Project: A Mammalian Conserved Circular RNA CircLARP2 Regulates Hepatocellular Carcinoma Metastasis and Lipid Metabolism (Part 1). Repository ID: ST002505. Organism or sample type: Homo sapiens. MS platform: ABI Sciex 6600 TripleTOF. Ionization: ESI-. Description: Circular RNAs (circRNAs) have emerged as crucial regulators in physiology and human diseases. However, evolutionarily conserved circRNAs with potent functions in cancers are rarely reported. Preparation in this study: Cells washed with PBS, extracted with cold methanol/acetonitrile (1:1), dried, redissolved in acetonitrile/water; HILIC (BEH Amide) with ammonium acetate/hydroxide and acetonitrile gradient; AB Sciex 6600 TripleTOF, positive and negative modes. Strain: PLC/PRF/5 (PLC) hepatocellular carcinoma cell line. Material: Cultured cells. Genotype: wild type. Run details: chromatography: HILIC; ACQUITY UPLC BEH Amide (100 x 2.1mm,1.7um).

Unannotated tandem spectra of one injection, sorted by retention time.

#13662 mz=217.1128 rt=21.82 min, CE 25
++++ (70-100%) at m/z 96.9594.
+++ (30-70%) at m/z 175.0650.
++ (10-30%) at m/z 127.8696 146.9606 148.9487 148.9573 159.8597 170.8832 217.1123.
+ (0-10%) at m/z 133.0179.

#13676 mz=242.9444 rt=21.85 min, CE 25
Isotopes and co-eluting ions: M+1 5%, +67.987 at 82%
++++ (70-100%) at m/z 174.9560.
++ (10-30%) at m/z 146.9608.
+ (0-10%) at m/z 148.9562 189.0077.

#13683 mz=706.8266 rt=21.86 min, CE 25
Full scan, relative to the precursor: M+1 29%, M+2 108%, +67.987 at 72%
++++ (70-100%) at m/z 304.9144 434.8746.
+++ (30-70%) at m/z 112.9848 174.9551.
++ (10-30%) at m/z 102.9558 113.9900 225.1001 301.9520 565.2337.

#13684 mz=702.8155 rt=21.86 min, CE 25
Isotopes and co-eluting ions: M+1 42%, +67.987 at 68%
++++ (70-100%) at m/z 112.9849.
+++ (30-70%) at m/z 102.9566 174.9556 278.9153 294.8869 301.9026 304.9143 362.8765 665.7165.

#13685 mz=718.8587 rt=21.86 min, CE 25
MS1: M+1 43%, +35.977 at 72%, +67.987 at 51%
++++ (70-100%) at m/z 112.9849 174.9558 242.9437 378.8608 446.8467.
+++ (30-70%) at m/z 310.8718 310.9339 514.8364.
++ (10-30%) at m/z 217.9177 378.9171.

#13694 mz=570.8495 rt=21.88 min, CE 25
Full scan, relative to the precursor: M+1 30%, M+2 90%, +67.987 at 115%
++++ (70-100%) at m/z 304.9154.
+++ (30-70%) at m/z 174.9559 434.8743.
++ (10-30%) at m/z 112.9851.
+ (0-10%) at m/z 162.8632.

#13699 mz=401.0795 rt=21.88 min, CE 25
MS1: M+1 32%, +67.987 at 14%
++++ (70-100%) at m/z 112.9850 331.1106.
+++ (30-70%) at m/z 248.9008 264.9384 313.1004 357.0903.
++ (10-30%) at m/z 174.9557 180.9134 214.1624 333.0039.

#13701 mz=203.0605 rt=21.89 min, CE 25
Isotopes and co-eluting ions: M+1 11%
++++ (70-100%) at m/z 161.0130.
++ (10-30%) at m/z 203.0603.
+ (0-10%) at m/z 114.9380 118.9656 146.9606 156.9985 158.9970 160.8923 175.0650 201.0447.

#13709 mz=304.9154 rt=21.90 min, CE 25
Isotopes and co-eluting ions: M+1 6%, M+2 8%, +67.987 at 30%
++++ (70-100%) at m/z 174.9560.
++ (10-30%) at m/z 146.9608.
+ (0-10%) at m/z 248.9250 276.9213 304.9154.

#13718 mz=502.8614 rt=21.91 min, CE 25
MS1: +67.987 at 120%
++++ (70-100%) at m/z 304.9153.
+++ (30-70%) at m/z 174.9559.
++ (10-30%) at m/z 434.8752.
+ (0-10%) at m/z 81.0726 87.1180 152.0728 217.8980 217.9198 366.9025.

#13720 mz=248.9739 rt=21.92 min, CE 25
++++ (70-100%) at m/z 112.9849 180.9118 248.9740.
+ (0-10%) at m/z 96.9592 136.9322 152.9173 180.9737 198.9227 220.9052.

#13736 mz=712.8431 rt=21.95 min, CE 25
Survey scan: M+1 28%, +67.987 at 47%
++++ (70-100%) at m/z 304.9150.
+++ (30-70%) at m/z 112.9847.
++ (10-30%) at m/z 174.9565 214.9431 372.9047 440.8290 440.8937 508.8180.
+ (0-10%) at m/z 102.9564 275.1829.

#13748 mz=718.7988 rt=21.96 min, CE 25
++++ (70-100%) at m/z 112.9848 378.8613 446.8492.
+++ (30-70%) at m/z 174.9566 242.9453 310.9333 514.8370.
++ (10-30%) at m/z 304.9163 310.8740 378.9136.

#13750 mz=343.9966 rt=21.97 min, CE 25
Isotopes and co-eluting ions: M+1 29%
++++ (70-100%) at m/z 343.9973.
+++ (30-70%) at m/z 300.0077.
++ (10-30%) at m/z 82.9658 90.1050 103.9196 191.9477 216.9914 249.8556 256.0172.

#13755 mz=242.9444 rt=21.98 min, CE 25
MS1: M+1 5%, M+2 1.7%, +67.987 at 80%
++++ (70-100%) at m/z 174.9559.
++ (10-30%) at m/z 146.9608.
+ (0-10%) at m/z 148.9566 189.0085.

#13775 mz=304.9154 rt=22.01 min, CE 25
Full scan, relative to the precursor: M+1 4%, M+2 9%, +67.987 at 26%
++++ (70-100%) at m/z 174.9560.
++ (10-30%) at m/z 146.9608.
+ (0-10%) at m/z 276.9196 304.9152.

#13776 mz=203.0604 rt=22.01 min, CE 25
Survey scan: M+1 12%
++++ (70-100%) at m/z 161.0129.
++ (10-30%) at m/z 118.9658 203.0604.
+ (0-10%) at m/z 114.9379 115.9200 146.9608 156.9986 158.9972 175.0646 201.0445.

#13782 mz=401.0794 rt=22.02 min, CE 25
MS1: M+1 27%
++++ (70-100%) at m/z 112.9851 248.9005 331.1103 357.0897.
+++ (30-70%) at m/z 264.9390 313.1010.
++ (10-30%) at m/z 214.2211 214.2435 307.0214 333.0044.

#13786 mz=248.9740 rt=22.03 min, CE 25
++++ (70-100%) at m/z 112.9849 180.9117 248.9740.
+ (0-10%) at m/z 152.9171 180.9724 198.9227 220.9055.

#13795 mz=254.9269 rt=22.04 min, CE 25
++++ (70-100%) at m/z 186.9287.
+ (0-10%) at m/z 78.9582 112.9850 124.9474.

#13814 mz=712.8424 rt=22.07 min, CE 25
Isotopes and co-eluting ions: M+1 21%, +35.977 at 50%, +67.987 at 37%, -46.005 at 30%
++++ (70-100%) at m/z 304.9154.
++ (10-30%) at m/z 112.9853 174.9562 372.9052 440.8324 508.8190.
+ (0-10%) at m/z 215.2325 440.8946 470.6549 673.2229.

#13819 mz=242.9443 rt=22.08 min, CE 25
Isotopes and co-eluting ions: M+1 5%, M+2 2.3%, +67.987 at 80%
++++ (70-100%) at m/z 174.9559.
++ (10-30%) at m/z 146.9608.
+ (0-10%) at m/z 148.9563 189.0079.

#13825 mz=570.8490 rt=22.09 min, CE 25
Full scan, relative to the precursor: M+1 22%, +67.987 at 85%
++++ (70-100%) at m/z 304.9157.
+++ (30-70%) at m/z 174.9562 434.8744.
++ (10-30%) at m/z 214.2102.
+ (0-10%) at m/z 95.0522 145.0290 191.0396 304.9551 310.8686 366.8956.

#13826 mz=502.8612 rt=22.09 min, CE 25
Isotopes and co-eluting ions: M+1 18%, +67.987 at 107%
++++ (70-100%) at m/z 304.9150.
+++ (30-70%) at m/z 174.9557.
++ (10-30%) at m/z 434.8729.
+ (0-10%) at m/z 214.8137 236.9392 366.8968.

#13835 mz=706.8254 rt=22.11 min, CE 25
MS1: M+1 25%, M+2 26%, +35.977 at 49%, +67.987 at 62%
++++ (70-100%) at m/z 304.9146 434.8738.
+++ (30-70%) at m/z 112.9850.
++ (10-30%) at m/z 174.9557 214.1280 214.1518 301.9110 366.8961 462.8483 502.8641.

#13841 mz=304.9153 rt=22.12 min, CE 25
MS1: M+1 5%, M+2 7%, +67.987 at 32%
++++ (70-100%) at m/z 174.9559.
++ (10-30%) at m/z 146.9608.
+ (0-10%) at m/z 276.9209 304.9151.

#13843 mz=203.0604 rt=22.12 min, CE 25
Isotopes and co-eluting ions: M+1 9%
++++ (70-100%) at m/z 161.0129.
++ (10-30%) at m/z 203.0606.
+ (0-10%) at m/z 99.9260 114.9380 115.9202 118.9658 156.9992 158.9974 175.0650 201.0454.

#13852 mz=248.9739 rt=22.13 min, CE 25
++++ (70-100%) at m/z 112.9849 180.9116 248.9740.
+ (0-10%) at m/z 136.9320 152.9171 180.9728 198.9225 213.8365 220.9066.

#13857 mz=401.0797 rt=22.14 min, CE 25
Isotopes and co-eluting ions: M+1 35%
++++ (70-100%) at m/z 112.9850 331.1098.
+++ (30-70%) at m/z 248.9008 264.9384 313.0996 357.0898.
++ (10-30%) at m/z 180.9729 307.0227 333.0013 343.0864.

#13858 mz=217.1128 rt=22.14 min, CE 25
++++ (70-100%) at m/z 96.9593 175.0653.
+++ (30-70%) at m/z 170.8831.
++ (10-30%) at m/z 87.0082 127.8696 133.0174 146.9610 148.9494 159.8599 217.1122.

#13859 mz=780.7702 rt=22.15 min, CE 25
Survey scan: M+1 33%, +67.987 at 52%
++++ (70-100%) at m/z 304.9160.
+++ (30-70%) at m/z 112.9852 440.8270.
++ (10-30%) at m/z 102.9570 111.1201 174.9551 361.1315 372.9066 484.3096.

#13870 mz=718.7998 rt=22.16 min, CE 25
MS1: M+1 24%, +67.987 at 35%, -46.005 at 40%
++++ (70-100%) at m/z 213.7625 242.9439 378.8600 446.8485.
+++ (30-70%) at m/z 112.9851 174.9559 310.9332 378.9124.
++ (10-30%) at m/z 102.9559 310.8733.

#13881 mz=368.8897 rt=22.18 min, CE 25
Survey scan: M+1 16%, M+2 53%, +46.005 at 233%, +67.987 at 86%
++++ (70-100%) at m/z 164.9269.
+++ (30-70%) at m/z 174.9560 232.9178.
++ (10-30%) at m/z 213.9375 300.8448.
+ (0-10%) at m/z 110.1235 148.9564 204.2140 254.9273 272.8520.

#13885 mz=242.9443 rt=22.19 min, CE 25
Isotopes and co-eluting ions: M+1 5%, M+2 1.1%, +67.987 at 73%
++++ (70-100%) at m/z 174.9559.
++ (10-30%) at m/z 146.9607.
+ (0-10%) at m/z 148.9563 189.0083.

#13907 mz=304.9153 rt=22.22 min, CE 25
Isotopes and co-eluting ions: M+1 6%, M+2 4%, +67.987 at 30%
++++ (70-100%) at m/z 174.9559.
++ (10-30%) at m/z 146.9608.
+ (0-10%) at m/z 248.9235 276.9201 304.9151.

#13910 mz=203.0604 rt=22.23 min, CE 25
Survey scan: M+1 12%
++++ (70-100%) at m/z 161.0129.
++ (10-30%) at m/z 118.9656 203.0604.
+ (0-10%) at m/z 114.9382 146.9600 156.9987 158.9973 175.0647 184.9502 201.0441.

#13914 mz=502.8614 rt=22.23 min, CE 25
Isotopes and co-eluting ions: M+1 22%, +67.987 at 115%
++++ (70-100%) at m/z 304.9149.
+++ (30-70%) at m/z 174.9560.
++ (10-30%) at m/z 434.8742.
+ (0-10%) at m/z 253.2061 278.9166 285.8964 316.9476 366.8963.

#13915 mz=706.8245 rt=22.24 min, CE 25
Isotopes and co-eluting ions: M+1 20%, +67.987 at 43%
++++ (70-100%) at m/z 304.9149 434.8752.
++ (10-30%) at m/z 112.9846 174.9562 216.8819 278.9162 403.9218 440.8267.
+ (0-10%) at m/z 311.8264 570.7894.

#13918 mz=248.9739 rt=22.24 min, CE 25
++++ (70-100%) at m/z 112.9849 180.9113 248.9739.
+ (0-10%) at m/z 136.9321 152.9171 180.9726 198.9218 216.0738 216.0938 220.9060.

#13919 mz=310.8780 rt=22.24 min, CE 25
++++ (70-100%) at m/z 174.9559.
++ (10-30%) at m/z 242.9440 282.8770.
+ (0-10%) at m/z 146.9604 267.0303.

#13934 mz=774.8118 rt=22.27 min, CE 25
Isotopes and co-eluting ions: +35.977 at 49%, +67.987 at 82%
++++ (70-100%) at m/z 304.9157 434.8736.
+++ (30-70%) at m/z 112.9848 214.1332.
++ (10-30%) at m/z 98.9649 174.9556 301.9450 403.6990 502.8614 571.6926.

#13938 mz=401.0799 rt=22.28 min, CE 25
++++ (70-100%) at m/z 112.9849 248.9011 331.1106 357.0886.
+++ (30-70%) at m/z 174.9559 264.8717 264.9362 313.0982.
++ (10-30%) at m/z 217.9261 286.9588.

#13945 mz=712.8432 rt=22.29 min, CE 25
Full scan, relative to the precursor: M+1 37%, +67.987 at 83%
++++ (70-100%) at m/z 304.9160.
++ (10-30%) at m/z 112.9851 174.9561 372.9057 440.8326 508.8185.
+ (0-10%) at m/z 102.9559 169.0459 603.9723.

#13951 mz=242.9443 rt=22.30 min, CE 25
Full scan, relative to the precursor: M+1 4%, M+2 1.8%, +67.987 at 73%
++++ (70-100%) at m/z 174.9560.
++ (10-30%) at m/z 146.9608.
+ (0-10%) at m/z 148.9565 189.0081.

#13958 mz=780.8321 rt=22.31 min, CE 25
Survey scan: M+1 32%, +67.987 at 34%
++++ (70-100%) at m/z 304.9152.
++ (10-30%) at m/z 112.9847 372.9062 418.8204 440.8336 464.5423 508.8173 576.8031 619.7485.

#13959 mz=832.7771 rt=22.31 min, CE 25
++++ (70-100%) at m/z 112.9845.
+++ (30-70%) at m/z 89.1180 106.1258 433.4485 610.1404.

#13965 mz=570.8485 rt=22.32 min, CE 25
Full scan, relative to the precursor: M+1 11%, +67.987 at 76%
++++ (70-100%) at m/z 304.9152.
+++ (30-70%) at m/z 174.9560 434.8762.
+ (0-10%) at m/z 79.9046 112.9851 213.8329 288.9379 301.9422 310.8704 366.8996.

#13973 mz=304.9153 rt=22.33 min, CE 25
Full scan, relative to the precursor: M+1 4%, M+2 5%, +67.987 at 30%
++++ (70-100%) at m/z 174.9559.
++ (10-30%) at m/z 146.9608.
+ (0-10%) at m/z 248.9252 276.9199 304.9143.

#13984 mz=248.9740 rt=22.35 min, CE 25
++++ (70-100%) at m/z 112.9849 180.9110 248.9740.
+ (0-10%) at m/z 136.9088 136.9318 152.9174 180.9729 198.9223 213.8452 220.9057.

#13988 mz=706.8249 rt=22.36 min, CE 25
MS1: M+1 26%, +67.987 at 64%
++++ (70-100%) at m/z 304.9147 434.8751.
++ (10-30%) at m/z 112.9853 174.9567 288.9360 301.9453 472.5450.
+ (0-10%) at m/z 266.0278 323.7101 359.3369.

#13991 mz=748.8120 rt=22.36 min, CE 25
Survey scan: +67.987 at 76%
++++ (70-100%) at m/z 408.8742.
+++ (30-70%) at m/z 112.9852 174.9565 278.9138 476.8628.
++ (10-30%) at m/z 216.0884 228.0200 322.3759 344.0977 557.6833.

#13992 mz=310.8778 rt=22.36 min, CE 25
++++ (70-100%) at m/z 174.9559.
++ (10-30%) at m/z 242.9441.
+ (0-10%) at m/z 146.9607 223.0403 267.0302 282.8770.

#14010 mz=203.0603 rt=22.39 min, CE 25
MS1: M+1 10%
++++ (70-100%) at m/z 161.0129.
++ (10-30%) at m/z 203.0603.
+ (0-10%) at m/z 114.9380 115.9197 118.9655 146.9608 156.9993 158.9983 175.0652 201.0452.

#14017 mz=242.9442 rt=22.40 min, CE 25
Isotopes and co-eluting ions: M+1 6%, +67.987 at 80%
++++ (70-100%) at m/z 174.9559.
++ (10-30%) at m/z 146.9608.
+ (0-10%) at m/z 148.9565.

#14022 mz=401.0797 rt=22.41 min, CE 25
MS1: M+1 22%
++++ (70-100%) at m/z 112.9847 248.9009 331.1100 357.0908.
+++ (30-70%) at m/z 264.8741 264.9377 313.1003.
++ (10-30%) at m/z 174.9565 215.8658 243.8517.

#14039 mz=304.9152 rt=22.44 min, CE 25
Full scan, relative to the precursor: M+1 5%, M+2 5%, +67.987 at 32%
++++ (70-100%) at m/z 174.9559.
++ (10-30%) at m/z 146.9607.
+ (0-10%) at m/z 248.9244 276.9206 304.9149.

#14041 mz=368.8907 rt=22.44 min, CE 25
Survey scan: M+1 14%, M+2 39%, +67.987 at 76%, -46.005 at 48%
++++ (70-100%) at m/z 164.9271.
+++ (30-70%) at m/z 174.9562 232.9157.
++ (10-30%) at m/z 214.0042 300.8466.
+ (0-10%) at m/z 130.9008 300.9131.

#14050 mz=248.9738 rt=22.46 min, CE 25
++++ (70-100%) at m/z 180.9109 248.9740.
+++ (30-70%) at m/z 112.9849.
+ (0-10%) at m/z 136.9316 152.9170 180.9725 198.9225 213.8401 213.8611 220.9077.

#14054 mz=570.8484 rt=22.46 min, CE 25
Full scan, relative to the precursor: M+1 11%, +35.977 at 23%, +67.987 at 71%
++++ (70-100%) at m/z 304.9150.
+++ (30-70%) at m/z 434.8735.
++ (10-30%) at m/z 174.9559.
+ (0-10%) at m/z 112.9847 214.7749 214.7945 276.9199 278.9165 366.8994 505.5488.

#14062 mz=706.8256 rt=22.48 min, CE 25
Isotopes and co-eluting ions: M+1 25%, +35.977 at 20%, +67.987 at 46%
++++ (70-100%) at m/z 304.9148 434.8735.
++ (10-30%) at m/z 112.9853 174.9571 502.8655.
+ (0-10%) at m/z 248.2811 401.0757 570.7836.

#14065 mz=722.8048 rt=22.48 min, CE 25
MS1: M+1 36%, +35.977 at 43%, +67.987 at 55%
++++ (70-100%) at m/z 304.9158.
+++ (30-70%) at m/z 112.9844 174.9554 382.8737 434.8758 450.8622.
++ (10-30%) at m/z 294.7368 352.9384 358.0319 461.5244.

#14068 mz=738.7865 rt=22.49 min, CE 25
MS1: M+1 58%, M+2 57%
++++ (70-100%) at m/z 112.9849.
+++ (30-70%) at m/z 301.9501 304.9150 315.3802 363.2953.

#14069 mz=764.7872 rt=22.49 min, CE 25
++++ (70-100%) at m/z 112.9849 215.1096.
+++ (30-70%) at m/z 111.9619 174.9558 196.8039 276.7464 356.3443 424.8486 434.8730.

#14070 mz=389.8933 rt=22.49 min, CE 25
++++ (70-100%) at m/z 191.9469 321.9057.
++ (10-30%) at m/z 94.1667 228.1434 266.4203.

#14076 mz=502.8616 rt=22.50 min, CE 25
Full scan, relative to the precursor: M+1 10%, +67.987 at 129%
++++ (70-100%) at m/z 304.9153.
+++ (30-70%) at m/z 174.9560.
+ (0-10%) at m/z 126.1223 175.9595 217.7888 298.8839 366.8972 410.4366 434.8733 450.8394.

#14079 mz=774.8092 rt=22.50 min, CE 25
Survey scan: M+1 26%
++++ (70-100%) at m/z 304.9154 434.8749.
++ (10-30%) at m/z 102.9567 112.9849 174.9567 314.0551 461.0090 570.7796 741.3312 771.5748.

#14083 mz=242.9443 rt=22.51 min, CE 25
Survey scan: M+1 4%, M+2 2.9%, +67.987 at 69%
++++ (70-100%) at m/z 174.9559.
++ (10-30%) at m/z 146.9608.
+ (0-10%) at m/z 148.9566.

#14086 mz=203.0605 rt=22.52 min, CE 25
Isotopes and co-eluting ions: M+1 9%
++++ (70-100%) at m/z 161.0129.
++ (10-30%) at m/z 203.0602.
+ (0-10%) at m/z 114.9377 118.9655 146.9608 156.9992 158.9973 175.0655 189.0074 201.0444.

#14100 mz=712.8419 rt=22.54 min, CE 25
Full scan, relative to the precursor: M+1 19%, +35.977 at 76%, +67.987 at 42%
++++ (70-100%) at m/z 304.9145.
++ (10-30%) at m/z 112.9851 174.9564 372.9036 440.8318 508.8179.
+ (0-10%) at m/z 213.9659 216.8896 440.8945 608.5474.

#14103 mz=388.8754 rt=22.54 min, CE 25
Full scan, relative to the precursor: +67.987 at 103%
++++ (70-100%) at m/z 174.9559.
++ (10-30%) at m/z 252.9116.
+ (0-10%) at m/z 108.8767 184.9507 264.8987 317.7049.

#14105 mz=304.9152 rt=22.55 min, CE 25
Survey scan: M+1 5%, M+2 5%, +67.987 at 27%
++++ (70-100%) at m/z 174.9559.
++ (10-30%) at m/z 146.9608.
+ (0-10%) at m/z 248.9247 276.9198 304.9144.

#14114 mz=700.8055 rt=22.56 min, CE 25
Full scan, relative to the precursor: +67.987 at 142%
++++ (70-100%) at m/z 304.9157.
+++ (30-70%) at m/z 434.8746.
++ (10-30%) at m/z 112.9848 174.9563 400.0480 564.8313 621.2875.

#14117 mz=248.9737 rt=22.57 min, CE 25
++++ (70-100%) at m/z 112.9850 180.9108 248.9740.
+ (0-10%) at m/z 136.9318 152.9172 154.9745 180.9731 198.9218 213.8506 220.9077.

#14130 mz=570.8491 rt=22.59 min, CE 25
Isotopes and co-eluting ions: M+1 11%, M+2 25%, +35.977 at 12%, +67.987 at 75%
++++ (70-100%) at m/z 304.9154.
+++ (30-70%) at m/z 174.9562 434.8743.
+ (0-10%) at m/z 125.8624 151.0943 216.2452 440.8379.

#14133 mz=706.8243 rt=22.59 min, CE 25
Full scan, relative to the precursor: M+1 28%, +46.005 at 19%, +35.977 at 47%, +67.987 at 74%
++++ (70-100%) at m/z 304.9152 434.8744.
++ (10-30%) at m/z 112.9848 174.9561 570.7802.
+ (0-10%) at m/z 187.9901 440.8329 450.8937 484.2644 682.1479.

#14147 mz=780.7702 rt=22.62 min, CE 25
++++ (70-100%) at m/z 304.9164.
+++ (30-70%) at m/z 112.9852 372.9050.
++ (10-30%) at m/z 102.9564 129.9389 174.9568 270.9815 440.8297 508.8201.

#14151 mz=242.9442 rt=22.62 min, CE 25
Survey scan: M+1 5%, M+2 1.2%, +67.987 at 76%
++++ (70-100%) at m/z 174.9559.
++ (10-30%) at m/z 146.9608.
+ (0-10%) at m/z 148.9563.

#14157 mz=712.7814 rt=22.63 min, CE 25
++++ (70-100%) at m/z 304.9152.
++ (10-30%) at m/z 112.9854 174.9558 214.9974 372.9042 440.8287 508.8203.
+ (0-10%) at m/z 104.9530 301.9079 356.1513.

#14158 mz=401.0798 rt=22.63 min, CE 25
++++ (70-100%) at m/z 112.9848 331.1107 357.0900.
+++ (30-70%) at m/z 174.9557 248.9032 264.9369 307.0244 313.0999.
++ (10-30%) at m/z 264.8739 333.0041.

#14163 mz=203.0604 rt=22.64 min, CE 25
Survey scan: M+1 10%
++++ (70-100%) at m/z 161.0130.
++ (10-30%) at m/z 118.9657 203.0604.
+ (0-10%) at m/z 114.9382 115.9203 146.9609 156.9989 158.9971 175.0649 201.0449.

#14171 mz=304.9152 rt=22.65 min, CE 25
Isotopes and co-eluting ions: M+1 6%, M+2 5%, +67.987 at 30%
++++ (70-100%) at m/z 174.9559.
++ (10-30%) at m/z 146.9608.
+ (0-10%) at m/z 248.9244 276.9208 304.9148.

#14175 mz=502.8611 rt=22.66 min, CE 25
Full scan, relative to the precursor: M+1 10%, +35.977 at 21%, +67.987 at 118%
++++ (70-100%) at m/z 304.9151.
+++ (30-70%) at m/z 174.9561.
++ (10-30%) at m/z 434.8762.
+ (0-10%) at m/z 215.0573 304.9541.

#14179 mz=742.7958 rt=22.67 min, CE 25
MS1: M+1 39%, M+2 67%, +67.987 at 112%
++++ (70-100%) at m/z 408.8752 538.8354.
+++ (30-70%) at m/z 112.9852 168.8815 211.9228 255.1095 278.9175 600.5471.
++ (10-30%) at m/z 173.1596.

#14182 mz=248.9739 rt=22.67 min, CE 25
++++ (70-100%) at m/z 112.9850 248.9741.
+++ (30-70%) at m/z 180.9108.
+ (0-10%) at m/z 96.9599 136.9321 152.9169 180.9730 198.9219 213.8413 220.9084.

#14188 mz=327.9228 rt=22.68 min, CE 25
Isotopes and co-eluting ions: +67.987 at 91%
++++ (70-100%) at m/z 191.9466.
++ (10-30%) at m/z 215.1192 299.8679.
+ (0-10%) at m/z 174.9559 215.1375 281.8543.

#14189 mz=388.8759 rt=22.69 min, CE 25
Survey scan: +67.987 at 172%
++++ (70-100%) at m/z 174.9556.
++ (10-30%) at m/z 252.9118 276.8969 301.9485.
+ (0-10%) at m/z 86.9687 131.9426 254.8535 264.8993 290.9131 320.8875.

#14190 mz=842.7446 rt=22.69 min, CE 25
++++ (70-100%) at m/z 434.8749.
+++ (30-70%) at m/z 112.9849 214.0162 214.0399 304.9149 502.8614.
++ (10-30%) at m/z 145.8496 258.9165 542.6803.

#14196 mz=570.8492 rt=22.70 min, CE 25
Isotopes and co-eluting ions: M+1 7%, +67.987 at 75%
++++ (70-100%) at m/z 304.9152.
+++ (30-70%) at m/z 174.9558 434.8745.
+ (0-10%) at m/z 99.9683 112.9849 113.9714 214.0002 214.0206 362.7643 366.8997.

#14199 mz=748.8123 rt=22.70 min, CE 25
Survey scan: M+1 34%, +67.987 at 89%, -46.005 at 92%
++++ (70-100%) at m/z 408.8750 476.8665.
+++ (30-70%) at m/z 112.9852 213.9218.
++ (10-30%) at m/z 174.9561 278.9163.

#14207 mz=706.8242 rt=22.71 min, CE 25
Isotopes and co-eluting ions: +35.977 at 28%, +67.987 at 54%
++++ (70-100%) at m/z 304.9147 434.8745.
++ (10-30%) at m/z 112.9854 174.9562 213.9596.
+ (0-10%) at m/z 118.9590 192.2274 420.4454.

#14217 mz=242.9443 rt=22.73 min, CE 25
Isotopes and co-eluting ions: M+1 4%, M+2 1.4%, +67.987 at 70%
++++ (70-100%) at m/z 174.9559.
++ (10-30%) at m/z 146.9608.
+ (0-10%) at m/z 148.9560.

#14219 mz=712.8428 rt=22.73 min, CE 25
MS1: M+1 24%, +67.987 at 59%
++++ (70-100%) at m/z 304.9152.
++ (10-30%) at m/z 112.9851 174.9563 372.9048 440.8296 508.8213.
+ (0-10%) at m/z 102.9557 378.9572 440.8941 528.2204.

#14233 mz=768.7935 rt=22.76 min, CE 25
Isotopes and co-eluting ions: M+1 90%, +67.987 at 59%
++++ (70-100%) at m/z 304.9132.
+++ (30-70%) at m/z 112.9851 174.9559 214.9073 434.8724 564.8355.
++ (10-30%) at m/z 304.3065 455.5314 496.8485 715.2471.

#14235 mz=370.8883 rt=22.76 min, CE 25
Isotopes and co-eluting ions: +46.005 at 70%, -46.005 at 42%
++++ (70-100%) at m/z 166.9240.
+++ (30-70%) at m/z 174.9561.
++ (10-30%) at m/z 234.9127 248.9268 256.0311.

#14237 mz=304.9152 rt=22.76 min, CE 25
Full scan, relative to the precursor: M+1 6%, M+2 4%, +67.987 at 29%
++++ (70-100%) at m/z 174.9559.
++ (10-30%) at m/z 146.9608.
+ (0-10%) at m/z 248.9248 276.9201 304.9149.

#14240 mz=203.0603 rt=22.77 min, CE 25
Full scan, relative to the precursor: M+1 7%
++++ (70-100%) at m/z 161.0130.
++ (10-30%) at m/z 203.0605.
+ (0-10%) at m/z 114.9381 118.9653 146.9606 156.9986 158.9977 175.0649 201.0452.

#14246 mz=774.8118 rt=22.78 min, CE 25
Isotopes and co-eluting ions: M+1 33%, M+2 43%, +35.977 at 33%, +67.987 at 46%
++++ (70-100%) at m/z 304.9149 434.8750.
++ (10-30%) at m/z 102.9557 112.9854 174.8194 174.9566 445.1195 502.8637 522.5129 605.4573.

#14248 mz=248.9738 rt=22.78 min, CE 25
++++ (70-100%) at m/z 112.9849 248.9740.
+++ (30-70%) at m/z 180.9105.
+ (0-10%) at m/z 136.9322 152.9173 154.9729 180.9720 198.9215 213.9743 220.9079.

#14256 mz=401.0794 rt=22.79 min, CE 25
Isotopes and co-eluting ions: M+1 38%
++++ (70-100%) at m/z 112.9847 331.1117 357.0901.
+++ (30-70%) at m/z 174.9554 248.9042 264.9376 313.0989.
++ (10-30%) at m/z 166.0094 196.8854 264.8780.

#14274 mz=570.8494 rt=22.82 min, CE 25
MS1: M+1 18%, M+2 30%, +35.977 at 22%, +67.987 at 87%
++++ (70-100%) at m/z 304.9152.
+++ (30-70%) at m/z 174.9561 434.8732.
+ (0-10%) at m/z 112.9857 214.0253 304.9539 310.8700 366.9001 550.6808.
